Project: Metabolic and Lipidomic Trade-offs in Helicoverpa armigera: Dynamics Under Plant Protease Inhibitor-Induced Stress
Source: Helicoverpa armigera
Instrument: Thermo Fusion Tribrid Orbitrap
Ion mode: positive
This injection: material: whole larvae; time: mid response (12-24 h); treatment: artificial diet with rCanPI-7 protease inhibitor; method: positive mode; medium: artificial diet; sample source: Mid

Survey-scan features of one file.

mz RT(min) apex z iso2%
451.207 1.37 1.9e5 1 -
322.272 1.37 1.9e5 1 -
357.199 1.37 1.6e5 - -
647.446 1.37 1.5e5 1 -
651.478 1.37 1.4e5 - -
362.264 1.37 1.3e5 - -
325.235 1.37 1.2e5 - -
687.417 1.37 1.1e5 - -
710.347 1.37 1.1e5 - -
749.477 1.37 9.4e4 - -
338.267 1.37 9.2e4 - -
669.428 1.37 8.5e4 - -
423.772 1.37 8.1e4 - -
902.600 1.37 7.4e4 - -
779.415 1.37 7.4e4 - -
456.350 1.37 6.7e4 - -
823.441 1.37 6.5e4 - -
559.263 1.37 6.4e4 - -
243.209 1.37 6.2e4 - -
534.303 1.37 6.0e4 - -
714.459 1.40 1.4e6 1 8
670.433 1.40 8.8e5 1 10
762.517 1.40 6.4e5 1 8
516.305 1.40 4.1e5 1 -
355.257 1.40 3.4e5 1 -
307.225 1.40 2.9e5 1 -
673.459 1.40 2.3e5 - -
260.257 1.40 1.8e5 - -
252.231 1.40 1.6e5 - -
409.278 1.40 1.6e5 - -
395.240 1.40 1.5e5 - -
330.298 1.40 1.4e5 - -
347.217 1.40 1.2e5 - -
688.423 1.40 1.1e5 - -
375.188 1.40 1.0e5 - -
732.449 1.40 9.2e4 - -
377.239 1.40 9.1e4 - -
413.251 1.40 8.8e4 - -
437.310 1.40 8.8e4 - -
332.277 1.40 8.5e4 - -
291.230 1.40 8.2e4 - -
539.258 1.40 7.8e4 - -
339.287 1.40 6.5e4 - -
860.523 1.40 6.2e4 - -
330.262 1.43 9.3e5 1 -
718.491 1.43 6.5e5 1 8
674.464 1.43 6.0e5 1 -
358.293 1.43 5.5e5 1 -
837.508 1.43 4.9e5 1 17
626.407 1.43 4.7e5 1 -
471.235 1.43 4.2e5 1 -
359.214 1.43 2.7e5 1 -
413.285 1.43 1.5e5 - -
835.492 1.43 1.3e5 1 -
504.305 1.43 1.0e5 - -
507.269 1.43 9.1e4 - -
807.462 1.43 8.2e4 - -
858.574 1.43 7.3e4 - -
363.191 1.43 6.9e4 - -
357.272 1.43 6.3e4 - -
690.432 1.43 6.3e4 - -
400.340 1.43 6.3e4 - -
778.548 1.43 6.2e4 - -
501.282 1.46 8.4e5 1 5
509.190 1.46 5.0e5 1 -
376.340 1.46 2.0e5 1 -
493.217 1.46 1.7e5 - -
370.293 1.46 1.6e5 1 -
582.382 1.46 1.6e5 1 -
532.324 1.46 1.6e5 1 -
454.290 1.46 7.7e4 - -
719.964 1.46 7.2e4 - -
427.202 1.46 6.9e4 - -
644.397 1.46 6.1e4 - -
483.271 1.49 1.0e6 1 5
589.381 1.49 9.2e5 1 9
545.318 1.49 4.1e5 1 -
630.439 1.49 3.3e5 1 -
1039.512 1.49 1.9e5 1 -
656.387 1.49 1.9e5 1 -
343.257 1.49 1.8e5 - -
488.261 1.49 1.5e5 1 -
690.496 1.49 1.4e5 1 -
365.227 1.49 1.3e5 - -
734.522 1.49 1.1e5 - -
592.321 1.49 1.1e5 - -
732.543 1.49 8.4e4 1 -
600.465 1.49 7.4e4 - -
1009.465 1.49 6.5e4 - -
523.263 1.52 1.2e6 1 5
546.339 1.52 8.9e5 1 6
351.251 1.52 6.2e5 1 -
496.264 1.52 3.1e5 1 -
586.413 1.52 2.1e5 1 -
697.449 1.52 1.9e5 2 -
514.288 1.52 1.6e5 - -
414.319 1.52 1.4e5 - -
560.329 1.52 1.2e5 - -
741.475 1.52 8.2e4 2 -
730.527 1.52 6.1e4 - -
538.347 1.55 9.7e5 1 -
407.217 1.55 2.9e5 1 -
653.423 1.55 2.8e5 2 -
409.232 1.55 2.3e5 1 -
675.436 1.55 2.1e5 2 -
602.444 1.55 1.7e5 1 -
646.470 1.55 1.7e5 1 -
542.386 1.55 1.5e5 1 -
498.361 1.55 1.4e5 - -
450.259 1.55 9.8e4 - -
719.463 1.55 9.3e4 - -
342.298 1.55 8.9e4 - -
286.272 1.55 7.5e4 - -
464.303 1.55 7.1e4 - -
496.300 1.55 7.1e4 - -
686.501 1.55 6.8e4 - -
391.243 1.58 6.1e5 1 -
396.308 1.58 5.0e5 1 -
631.410 1.58 4.7e5 2 -
393.258 1.58 4.5e5 - -
390.355 1.58 2.7e5 1 -
304.282 1.58 1.3e5 - -
368.311 1.58 1.3e5 - -
454.334 1.58 1.1e5 - -
804.461 1.58 9.2e4 1 -
644.491 1.58 8.9e4 - -
429.330 1.58 8.4e4 - -
381.167 1.58 7.9e4 - -
356.277 1.58 7.5e4 - -
642.475 1.58 6.9e4 - -
302.295 1.61 9.4e5 1 -
619.282 1.61 8.9e5 1 -
587.384 1.61 5.5e5 2 -
303.302 1.61 4.7e5 - -
302.316 1.61 3.7e5 - -
333.201 1.61 3.7e5 1 -
641.264 1.61 2.9e5 - -
410.287 1.61 2.5e5 1 -
442.350 1.61 2.0e5 - -
802.578 1.61 1.8e5 - -
300.750 1.61 1.6e5 - -
303.869 1.61 1.6e5 - -
324.287 1.61 1.5e5 - -
558.418 1.61 1.4e5 - -
760.435 1.61 1.3e5 - -
302.319 1.61 1.2e5 - -
521.847 1.61 1.2e5 - -
919.513 1.61 9.2e4 1 -
709.251 1.61 8.6e4 - -
688.517 1.61 7.9e4 - -
305.310 1.61 6.6e4 - -
419.238 1.64 1.4e6 1 3
449.296 1.64 1.3e6 1 -
614.326 1.64 7.2e5 1 -
409.303 1.64 6.1e5 1 -
565.371 1.64 5.3e5 2 -
609.397 1.64 5.1e5 2 -
465.270 1.64 3.7e5 - -
381.272 1.64 2.8e5 1 -
442.314 1.64 2.3e5 - -
281.246 1.64 1.6e5 - -
436.215 1.64 1.6e5 - -
716.409 1.64 1.1e5 - -
481.256 1.64 9.9e4 - -
403.254 1.64 9.1e4 - -
635.256 1.64 8.4e4 - -
733.482 1.64 8.2e4 - -
556.858 1.64 8.2e4 - -
284.293 1.64 7.0e4 - -
1068.683 1.64 6.9e4 - -
608.316 1.64 6.1e4 - -
854.547 1.68 1.4e6 1 -
543.358 1.68 4.1e5 2 -
852.532 1.68 3.1e5 - -
1018.595 1.68 2.8e5 1 -
440.334 1.68 1.9e5 - -
518.280 1.68 1.2e5 - -
371.196 1.68 1.2e5 - -
966.610 1.68 1.1e5 - -
349.319 1.68 1.1e5 - -
1024.657 1.68 1.0e5 - -
834.521 1.68 9.9e4 - -
672.383 1.68 9.6e4 - -
534.845 1.68 7.4e4 2 -
441.293 1.68 6.6e4 - -
437.210 1.68 6.3e4 - -
1035.635 1.71 1.1e6 1 15
478.290 1.71 9.7e5 1 6
819.618 1.71 9.5e5 1 11
500.273 1.71 7.3e5 - -
306.277 1.71 4.0e5 1 -
1057.617 1.71 2.7e5 1 -
476.295 1.71 2.6e5 - -
1118.573 1.71 2.6e5 1 -
608.290 1.71 1.9e5 - -
514.838 1.71 1.8e5 - -
514.230 1.71 1.7e5 - -
249.168 1.71 1.5e5 - -
397.256 1.71 1.2e5 - -
521.839 1.71 1.2e5 - -
1037.552 1.71 1.1e5 - -
288.251 1.71 1.1e5 - -
511.324 1.71 9.8e4 - -
701.386 1.71 9.0e4 - -
505.272 1.71 8.7e4 - -
355.282 1.71 7.4e4 - -
1136.596 1.71 7.3e4 - -
489.312 1.71 7.0e4 - -
470.366 1.71 6.3e4 - -
518.299 1.74 1.2e6 1 -
951.542 1.74 1.0e6 1 13
544.261 1.74 9.9e5 1 6
997.547 1.74 9.3e5 1 17
836.537 1.74 8.6e5 1 14
1015.570 1.74 6.8e5 1 -
272.293 1.74 6.4e5 1 -
500.310 1.74 3.5e5 1 -
1072.568 1.74 3.3e5 1 26
518.286 1.74 3.0e5 - -
564.302 1.74 2.8e5 1 -
1019.530 1.74 2.5e5 1 20
521.344 1.74 2.2e5 - -
1094.549 1.74 1.6e5 1 -
936.605 1.74 1.5e5 1 -
775.592 1.74 1.5e5 1 -
1061.576 1.74 1.5e5 1 -
936.552 1.74 1.3e5 - -
561.278 1.74 1.3e5 - -
1041.510 1.74 1.2e5 - -
659.340 1.74 1.1e5 - -
299.256 1.74 9.6e4 - -
768.500 1.74 8.2e4 - -
580.277 1.74 7.8e4 - -
533.337 1.74 7.1e4 - -
1114.614 1.74 6.8e4 - -
512.832 1.74 6.7e4 - -
984.518 1.74 6.2e4 - -
973.524 1.77 2.1e5 1 -
980.630 1.77 1.6e5 1 -
499.331 1.77 1.5e5 2 -
476.291 1.77 1.2e5 - -
844.529 1.77 1.2e5 1 -
351.178 1.77 1.1e5 - -
476.300 1.77 1.1e5 - -
612.371 1.77 1.0e5 - -
484.230 1.80 1.2e6 1 5
422.324 1.80 6.0e5 1 -
1043.552 1.80 3.0e5 1 18
1039.594 1.80 2.3e5 - -
445.244 1.80 2.1e5 - -
506.261 1.80 1.9e5 - -
848.554 1.80 1.6e5 1 -
892.579 1.80 1.4e5 - -
804.528 1.80 1.3e5 1 -
536.296 1.80 1.1e5 - -
943.573 1.80 8.4e4 - -
277.178 1.80 8.4e4 - -
1065.534 1.80 7.1e4 - -
608.376 1.80 7.1e4 - -
424.303 1.80 7.0e4 - -
985.620 1.80 6.8e4 - -
360.241 1.83 1.3e6 1 -
499.267 1.83 1.3e6 - -
516.294 1.83 1.2e6 1 -
480.305 1.83 1.0e6 1 -
429.270 1.83 6.3e5 1 -
490.288 1.83 6.1e5 1 -
339.248 1.83 5.1e5 1 -
371.324 1.83 3.4e5 1 -
408.392 1.83 2.0e5 - -
806.548 1.83 2.0e5 - -
504.269 1.83 1.9e5 - -
622.405 1.83 1.6e5 2 -
426.259 1.83 1.3e5 - -
872.536 1.83 1.1e5 - -
437.371 1.83 1.0e5 - -
464.274 1.83 9.7e4 - -
560.236 1.83 9.7e4 - -
412.267 1.83 9.7e4 - -
868.526 1.83 7.8e4 - -
752.511 1.83 7.0e4 - -
587.365 1.83 6.1e4 - -
609.293 1.83 6.0e4 - -
379.254 1.86 1.4e6 1 -
537.222 1.86 9.3e5 1 7
521.248 1.86 4.9e5 1 -
509.284 1.86 4.0e5 1 -
600.392 1.86 3.7e5 2 -
395.228 1.86 3.4e5 1 -
458.264 1.86 3.0e5 1 -
520.238 1.86 2.7e5 - -
1038.561 1.86 2.5e5 1 -
544.325 1.86 2.3e5 1 -
344.314 1.86 2.1e5 - -
528.302 1.86 2.0e5 - -
377.230 1.86 1.6e5 - -
588.225 1.86 1.6e5 - -
491.274 1.86 1.4e5 - -
896.569 1.86 1.1e5 - -
748.538 1.86 1.0e5 1 -
393.306 1.86 1.0e5 - -
362.324 1.86 8.8e4 - -
760.501 1.86 7.8e4 - -
340.246 1.86 7.4e4 - -
600.374 1.86 7.1e4 - -
477.315 1.86 6.9e4 - -
514.222 1.86 6.5e4 - -
995.505 1.86 6.3e4 - -
455.334 1.86 6.0e4 - -
372.308 1.89 1.2e6 1 -
578.379 1.89 8.7e5 2 -
344.277 1.89 3.1e5 1 -
522.252 1.89 2.2e5 - -
328.319 1.89 1.6e5 - -
358.329 1.89 1.3e5 - -
708.485 1.89 9.6e4 - -
543.303 1.89 7.7e4 - -
1138.724 1.89 7.5e4 1 -
1050.672 1.92 5.3e5 1 23
309.240 1.92 4.5e5 1 -
1094.698 1.92 2.3e5 1 -
391.254 1.92 1.6e5 - -
704.512 1.92 1.6e5 1 -
660.486 1.92 1.5e5 1 -
558.382 1.92 1.4e5 2 -
531.266 1.92 1.0e5 - -
384.308 1.92 1.0e5 - -
473.264 1.92 9.1e4 - -
340.228 1.92 8.1e4 - -
401.236 1.92 7.7e4 - -
582.208 1.92 7.6e4 - -
716.475 1.92 6.2e4 - -
369.272 1.95 6.4e5 1 -
316.283 1.95 3.4e5 1 -
566.243 1.95 2.3e5 1 -
442.220 1.95 1.1e5 - -
267.170 1.95 1.1e5 - -
468.386 1.95 1.1e5 - -
395.274 1.95 1.1e5 - -
969.588 1.95 8.4e4 - -
424.361 1.95 8.2e4 - -
360.272 1.95 7.5e4 - -
506.285 1.95 7.2e4 - -
395.288 1.95 7.1e4 - -
656.212 1.95 6.3e4 - -
425.193 1.95 6.1e4 - -
1006.646 1.99 1.3e6 1 19
353.266 1.99 1.0e6 1 -
318.298 1.99 7.2e5 1 -
409.232 1.99 7.1e5 1 7
532.277 1.99 4.1e5 1 -
536.369 1.99 3.5e5 2 -
812.537 1.99 2.9e5 1 -
503.827 1.99 2.1e5 2 -
616.459 1.99 1.2e5 - -
620.433 1.99 1.2e5 - -
572.433 1.99 8.8e4 - -
440.298 1.99 8.0e4 - -
525.839 1.99 6.6e4 - -
556.439 1.99 6.4e4 - -
514.356 2.02 6.5e5 2 -
417.222 2.02 5.6e5 1 -
481.814 2.02 5.2e5 2 -
284.293 2.02 5.0e5 1 -
395.240 2.02 3.9e5 1 -
371.277 2.02 2.5e5 1 -
433.196 2.02 2.1e5 - -
416.334 2.02 2.0e5 - -
1010.678 2.02 1.5e5 1 -
415.279 2.02 1.1e5 - -
476.310 2.02 1.1e5 - -
939.524 2.02 9.7e4 1 -
417.338 2.02 9.3e4 - -
983.550 2.02 8.8e4 - -
537.300 2.02 8.4e4 - -
269.246 2.02 7.6e4 - -
315.266 2.02 6.7e4 - -
431.253 2.02 6.5e4 - -
494.339 2.02 6.1e4 - -
459.801 2.05 6.7e5 2 -
966.652 2.05 4.1e5 1 14
810.522 2.05 1.3e5 1 -
576.407 2.05 1.3e5 1 -
360.345 2.05 1.3e5 - -
879.523 2.05 1.0e5 - -
327.251 2.05 9.3e4 - -
492.342 2.08 1.2e6 2 -
349.233 2.08 1.0e6 1 -
333.180 2.08 4.2e5 1 -
365.206 2.08 4.1e5 1 -
301.139 2.08 3.9e5 1 -
282.277 2.08 2.8e5 - -
291.230 2.08 2.0e5 - -
611.425 2.08 1.4e5 1 -
340.282 2.08 1.4e5 - -
532.381 2.08 1.4e5 - -
341.204 2.08 1.3e5 - -
437.346 2.08 1.3e5 - -
279.157 2.08 1.3e5 - -
555.290 2.08 1.1e5 - -
